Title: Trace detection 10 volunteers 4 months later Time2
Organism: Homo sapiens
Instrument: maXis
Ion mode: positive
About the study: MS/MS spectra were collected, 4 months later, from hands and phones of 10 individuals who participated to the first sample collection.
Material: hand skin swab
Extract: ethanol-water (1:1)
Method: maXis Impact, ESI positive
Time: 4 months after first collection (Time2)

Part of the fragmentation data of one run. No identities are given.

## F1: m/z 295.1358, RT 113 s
over 25%: 125.063, 167.053, 183.096, 186.062, 230.012, 235.110, 239.051, 250.118, 278.092, 293.135, 295.137
5 to 25%: 114.979, 133.082, 136.086, 137.098, 140.982, 166.007, 166.993, 170.928, 170.973, 181.080, 183.010, 201.089, 213.891, 215.130, 225.082, 227.039, 246.131, 254.065, 271.058, 274.058, 277.103, 278.145, 279.115, 285.085, 293.205

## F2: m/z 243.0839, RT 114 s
over 25%: 183.097, 243.084
5 to 25%: 89.060, 99.043, 125.079, 127.043, 127.074, 147.120, 156.058, 167.068, 171.024, 173.013, 181.044, 184.098, 187.054, 199.076, 199.100, 200.066, 201.151, 202.183, 207.062, 207.107, 207.211, 213.077, 215.025, 218.053, 219.065, 225.079, 226.096, 227.138, 233.076, 234.105

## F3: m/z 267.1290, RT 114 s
over 25%: 267.127
5 to 25%: 85.099, 95.084, 98.983, 99.043, 105.955, 131.088, 138.078, 155.065, 165.060, 166.873, 167.132, 179.004, 181.018, 183.093, 184.989, 191.107, 201.101, 205.111, 207.105, 209.092, 222.967, 224.101, 229.134, 232.078, 235.123, 236.064, 241.093, 249.087, 251.152, 262.042, 262.119

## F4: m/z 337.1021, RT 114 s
over 25%: 89.062, 98.096, 98.983, 181.080, 237.218, 239.085, 242.064, 274.137, 276.144, 293.122, 321.103, 335.173, 337.101
5 to 25%: 89.075, 169.044, 182.015, 186.016, 202.044, 203.030, 203.995, 220.815, 221.096, 223.099, 236.991, 239.033, 254.992, 257.107, 259.057, 266.874, 286.171, 291.118, 313.203, 319.131, 321.146, 331.221, 335.221

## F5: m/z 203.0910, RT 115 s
over 25%: 97.994, 98.108, 101.067, 121.066, 125.065, 126.017, 132.094, 139.074, 141.093, 143.999, 145.954, 146.055, 158.953, 159.086, 160.989, 163.947, 166.066, 166.118, 167.047, 167.071, 167.096, 168.068, 169.083, 170.104, 173.068, 179.060, 183.027, 184.037, 185.075, 186.046, 186.959, 188.076, 203.090
5 to 25%: 171.141, 187.098, 200.100

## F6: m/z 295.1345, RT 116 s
over 25%: 120.078, 167.035, 167.063, 177.088, 182.074, 238.080, 261.121, 295.138
5 to 25%: 86.095, 109.081, 110.069, 136.063, 141.978, 151.037, 155.179, 164.085, 166.094, 170.920, 178.924, 181.111, 183.093, 197.230, 201.157, 218.082, 235.046, 237.049, 237.116, 242.098, 252.127, 263.128, 265.270, 277.117, 278.116, 293.166, 293.217, 293.251

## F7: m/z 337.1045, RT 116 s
over 25%: 137.063, 145.102, 151.076, 161.095, 181.076, 190.080, 211.025, 219.073, 222.079, 225.111, 247.140, 260.054, 271.009, 273.040, 273.123, 279.145, 291.071, 305.029, 313.168, 315.111, 317.089, 318.065, 321.108, 328.946, 333.110, 337.108
5 to 25%: 98.981, 166.097, 183.096, 223.092, 231.112, 265.036, 280.087, 298.007, 314.137, 335.216

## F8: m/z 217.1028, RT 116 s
over 25%: 83.084, 84.961, 94.076, 99.043, 112.051, 128.068, 131.001, 133.045, 138.092, 144.079, 146.994, 150.046, 154.949, 156.098, 157.074, 157.099, 159.066, 167.040, 168.062, 179.041, 181.090, 183.100, 191.044, 193.118, 195.051, 199.108, 199.155, 203.070, 203.109, 207.102, 217.103
5 to 25%: 93.071, 120.075, 156.140, 175.032, 194.981

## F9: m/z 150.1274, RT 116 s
over 25%: 150.128
5 to 25%: 88.017, 97.996, 107.089, 110.011, 117.024, 121.034, 121.069, 126.998, 130.023, 130.051, 132.002, 132.040, 133.016, 135.104
up to 5%: 90.974, 106.999, 128.017, 129.063, 133.068, 142.964

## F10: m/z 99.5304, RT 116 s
over 25%: 88.004, 88.020, 96.006

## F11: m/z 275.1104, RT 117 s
over 25%: 275.109
5 to 25%: 107.083, 111.077, 116.029, 119.085, 124.048, 126.989, 134.048, 147.038, 152.108, 153.091, 155.048, 159.036, 162.039, 170.058, 183.091, 188.068, 189.038, 193.974, 196.156, 198.036, 200.083, 205.100, 209.132, 211.048, 215.065, 217.109, 218.117, 230.048, 240.089, 246.103, 251.035, 256.080, 257.212, 271.156, 273.136

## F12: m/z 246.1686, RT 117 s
over 25%: 85.027, 87.095, 97.070, 109.063, 121.063, 123.079, 125.054, 126.044, 132.029, 139.072, 144.063, 157.101, 158.123, 166.056, 166.084, 167.068, 171.066, 174.988, 175.024, 181.047, 184.134, 187.096, 188.074, 190.030, 193.195, 197.007, 197.118, 200.007, 200.086, 200.135, 201.123, 205.054, 213.114, 227.096, 230.075

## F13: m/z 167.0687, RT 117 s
over 25%: 84.960, 95.043, 95.086, 107.056, 112.106, 120.081, 121.069, 125.986, 130.965, 131.001, 131.081, 139.041, 139.074, 141.024, 143.996, 147.971, 149.022, 149.055, 155.067, 157.091, 162.006, 167.070
5 to 25%: 97.029

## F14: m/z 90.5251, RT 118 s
over 25%: 88.023
5 to 25%: 74.976, 79.017, 80.020

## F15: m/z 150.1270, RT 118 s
over 25%: 150.128
5 to 25%: 91.056, 109.038, 118.981, 125.032, 128.018, 129.047, 135.100, 139.029, 140.045, 147.048
up to 5%: 84.963, 104.004, 105.068, 121.026, 123.077, 126.969, 130.028, 130.962, 131.136, 132.006, 132.044, 133.066, 134.094, 137.035, 137.058, 142.033

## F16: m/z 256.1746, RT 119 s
over 25%: 103.076, 119.085, 152.110, 211.062, 239.152
5 to 25%: 83.086, 84.043, 89.050, 97.064, 97.101, 111.113, 127.153, 132.042, 133.084, 135.122, 152.066, 157.049, 165.060, 177.121, 179.076, 194.085, 196.117, 197.116, 199.172, 207.080, 208.075, 215.103, 216.053, 217.119, 219.106, 222.142, 226.060, 231.042, 232.051, 235.043, 240.151

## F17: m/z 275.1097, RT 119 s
over 25%: 275.111
5 to 25%: 101.059, 106.018, 107.045, 116.030, 116.970, 137.102, 147.081, 156.085, 159.091, 162.036, 163.054, 170.118, 177.071, 178.089, 203.095, 205.034, 211.019, 211.980, 212.940, 217.104, 224.101, 227.988, 229.039, 229.071, 230.135, 231.021, 231.109, 241.723, 245.080, 250.931, 254.897, 257.241, 258.049, 258.110, 259.150

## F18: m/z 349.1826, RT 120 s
over 25%: 349.186
5 to 25%: 127.036, 139.046, 153.049, 154.060, 155.058, 164.123, 166.087, 180.007, 181.082, 185.081, 187.084, 188.074, 197.127, 209.129, 209.988, 221.081, 222.988, 233.091, 239.026, 245.047, 255.018, 260.957, 262.109, 269.138, 278.098, 288.039, 298.073, 307.261, 316.905, 319.230, 326.029, 331.047, 331.119, 342.655, 347.101

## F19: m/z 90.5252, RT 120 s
over 25%: 79.017, 88.007, 88.023
5 to 25%: 78.997, 79.072, 80.014, 88.876, 89.022
up to 5%: 79.056, 79.089

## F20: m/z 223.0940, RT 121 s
over 25%: 223.093
5 to 25%: 86.093, 99.084, 109.100, 110.098, 125.982, 137.062, 137.100, 141.960, 158.993, 161.133, 165.008, 177.055, 181.044, 181.090, 185.037, 185.162, 205.095, 207.051, 211.062, 213.094, 217.172
up to 5%: 102.900, 145.030, 147.084, 159.965, 163.082, 165.055, 177.866, 182.902, 201.041, 207.102, 219.020

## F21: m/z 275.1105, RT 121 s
over 25%: 162.038, 275.108
5 to 25%: 95.088, 103.033, 116.036, 123.083, 129.095, 139.074, 139.111, 140.101, 141.050, 154.046, 157.026, 165.060, 169.016, 174.075, 179.143, 189.972, 211.094, 213.047, 213.123, 214.068, 216.062, 216.128, 217.098, 217.125, 219.115, 230.141, 231.042, 231.090, 237.067, 241.029, 241.065, 244.245, 256.121, 259.015

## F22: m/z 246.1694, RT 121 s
over 25%: 132.027, 187.096, 200.123, 246.169
5 to 25%: 85.025, 116.023, 149.060, 154.122, 156.070, 162.105, 163.980, 164.013, 168.075, 169.093, 171.097, 173.131, 175.059, 182.050, 182.114, 188.074, 188.101, 197.127, 210.155, 211.079, 223.163, 225.007, 225.070, 227.099, 235.034, 235.083, 239.109
up to 5%: 187.122

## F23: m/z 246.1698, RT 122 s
over 25%: 132.027, 187.102, 246.168
5 to 25%: 85.033, 86.025, 133.029, 133.100, 136.070, 137.070, 138.092, 147.047, 153.079, 154.120, 155.100, 167.032, 178.065, 181.015, 188.074, 189.060, 200.129, 201.044, 205.051, 209.132, 215.053, 218.064, 219.056, 223.067, 225.154, 227.045, 227.066, 228.099, 229.041, 229.158, 230.181, 234.074, 237.098

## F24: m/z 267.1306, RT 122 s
over 25%: 267.130
5 to 25%: 85.099, 95.028, 96.092, 99.116, 109.096, 127.070, 133.084, 135.045, 151.066, 173.094, 174.083, 178.116, 187.068, 189.027, 199.026, 209.053, 209.124, 214.074, 219.068, 222.112, 223.047, 223.125, 225.142, 235.156, 237.037, 237.089, 241.037, 246.137, 248.105, 248.230, 249.078, 249.118, 258.119, 264.120

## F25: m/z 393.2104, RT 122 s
over 25%: 393.208
5 to 25%: 167.073, 179.953, 184.013, 190.107, 195.098, 205.097, 207.097, 221.057, 221.080, 223.095, 225.052, 225.112, 234.072, 237.107, 243.093, 245.083, 257.723, 272.147, 274.100, 286.036, 287.142, 295.084, 307.042, 311.177, 315.097, 320.351, 322.184, 331.134, 343.130, 343.156, 350.058, 373.175, 373.229, 375.185, 378.186

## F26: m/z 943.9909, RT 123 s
over 25%: 943.998
5 to 25%: 239.042, 251.108, 278.025, 312.045, 328.874, 427.881, 453.905, 458.879, 464.957, 469.457, 478.495, 481.704, 495.952, 501.164, 505.204, 507.484, 528.321, 552.666, 595.611, 599.161, 638.174, 652.939, 657.953, 663.052, 666.033, 667.389, 681.795, 704.625, 780.604, 824.109, 833.132, 898.151, 902.056, 940.967, 941.596

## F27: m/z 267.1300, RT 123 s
over 25%: 81.073, 82.026, 85.023, 85.102, 120.077, 127.045, 128.070, 161.075, 166.056, 168.168, 176.883, 177.132, 177.166, 179.119, 180.101, 189.033, 189.087, 201.078, 206.118, 209.075, 213.088, 213.152, 215.112, 221.013, 227.093, 232.056, 244.065, 248.130, 249.046, 249.111, 250.125, 255.078, 260.048

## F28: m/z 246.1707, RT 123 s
over 25%: 85.025, 246.170
5 to 25%: 86.032, 96.933, 97.070, 107.091, 111.080, 114.975, 115.081, 132.032, 137.093, 144.104, 147.064, 151.081, 155.072, 159.033, 160.059, 161.042, 166.092, 167.104, 168.998, 185.099, 187.005, 187.099, 188.084, 199.088, 199.177, 200.124, 200.146, 201.118, 203.064, 210.118, 211.129, 216.100, 224.113, 227.094

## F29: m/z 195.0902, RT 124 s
over 25%: 138.066, 195.087
5 to 25%: 86.097, 109.038, 110.006, 124.114, 129.033, 132.007, 133.082, 135.085, 136.070, 137.928, 139.003, 139.070, 143.088, 152.108, 155.065, 158.041, 165.113, 167.065, 172.109, 174.964, 177.091, 180.044, 183.050, 185.059, 189.014
up to 5%: 99.060, 138.153, 159.113, 186.211

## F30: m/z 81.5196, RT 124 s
over 25%: 79.017, 79.515

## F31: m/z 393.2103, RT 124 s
over 25%: 393.211
5 to 25%: 124.081, 149.025, 150.026, 155.000, 167.040, 174.065, 181.100, 189.066, 193.038, 193.075, 195.083, 209.080, 215.062, 219.990, 221.075, 223.095, 224.095, 228.024, 229.119, 237.087, 241.027, 249.049, 306.230, 306.972, 309.134, 320.169, 321.192, 326.133, 327.162, 333.172, 335.177, 349.139, 370.049, 375.050, 391.176

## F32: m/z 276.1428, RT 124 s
over 25%: 105.078, 107.087, 111.080, 116.030, 140.068, 147.074, 153.044, 158.006, 162.038, 175.048, 178.097, 180.100, 183.099, 187.073, 195.099, 199.102, 216.129, 217.087, 217.137, 217.997, 221.043, 225.034, 226.113, 227.078, 229.035, 230.151, 241.139, 252.029, 257.062, 257.234, 258.990, 259.057, 259.143, 265.062, 267.172, 276.142

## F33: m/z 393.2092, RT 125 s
over 25%: 393.208
5 to 25%: 195.088, 231.066, 245.978, 259.019, 272.998, 275.929, 293.104
up to 5%: 130.155, 147.110, 167.045, 168.037, 188.128, 192.077, 196.097, 197.085, 211.053, 213.091, 213.111, 223.097, 224.104, 225.104, 228.091, 235.126, 239.100, 242.966, 265.260, 270.076, 296.676, 314.162, 317.086, 327.122, 327.180, 331.171, 358.151, 376.385

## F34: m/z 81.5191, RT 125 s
over 25%: 75.009, 79.017, 79.050
5 to 25%: 77.006

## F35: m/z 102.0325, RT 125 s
over 25%: 79.016, 88.022, 91.027, 97.028
5 to 25%: 77.020, 78.958, 80.018, 84.958, 89.018, 96.984, 100.033
up to 5%: 90.876, 91.073, 102.032

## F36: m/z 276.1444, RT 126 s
over 25%: 97.064, 111.080, 116.035, 119.085, 121.958, 123.075, 130.046, 134.050, 144.022, 149.099, 161.098, 162.040, 167.063, 170.115, 175.056, 196.130, 205.100, 212.127, 217.107, 228.120, 228.962, 229.035, 235.037, 238.135, 240.123, 241.040, 243.139, 251.060, 254.097, 255.135, 257.113, 257.168, 257.257, 258.254, 274.193, 276.144

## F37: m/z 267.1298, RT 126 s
over 25%: 207.094, 267.133
5 to 25%: 121.065, 122.006, 124.086, 129.065, 139.986, 158.068, 158.998, 159.068, 167.040, 171.029, 174.125, 185.113, 186.092, 187.038, 191.068, 191.090, 199.079, 199.102, 207.061, 207.168, 208.089, 209.083, 215.088, 220.132, 222.023, 225.001, 227.045, 247.037, 248.126, 249.077, 251.129, 251.171, 255.056, 265.137

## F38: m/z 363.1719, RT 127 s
over 25%: 86.058, 140.049, 153.052, 155.070, 167.079, 168.073, 169.013, 181.052, 191.071, 196.094, 222.041, 227.066, 241.049, 275.043, 303.144, 327.104, 338.025, 344.093, 344.152, 356.169
5 to 25%: 128.984, 157.081, 175.119, 180.140, 211.036, 211.137, 223.089, 278.105, 283.166, 287.155, 304.150, 305.165, 315.050, 331.021, 343.115, 347.130

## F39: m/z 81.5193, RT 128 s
over 25%: 79.020, 79.756

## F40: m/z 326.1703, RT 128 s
over 25%: 224.119, 262.151, 280.163, 285.278, 312.186, 326.171
5 to 25%: 89.064, 93.073, 103.076, 111.075, 113.071, 119.065, 123.081, 133.088, 135.082, 139.116, 159.076, 177.106, 177.169, 178.119, 181.044, 195.093, 203.104, 214.112, 226.907, 233.131, 245.077, 267.267, 268.153, 282.166, 283.180, 286.281, 297.032, 304.175, 307.112, 307.172
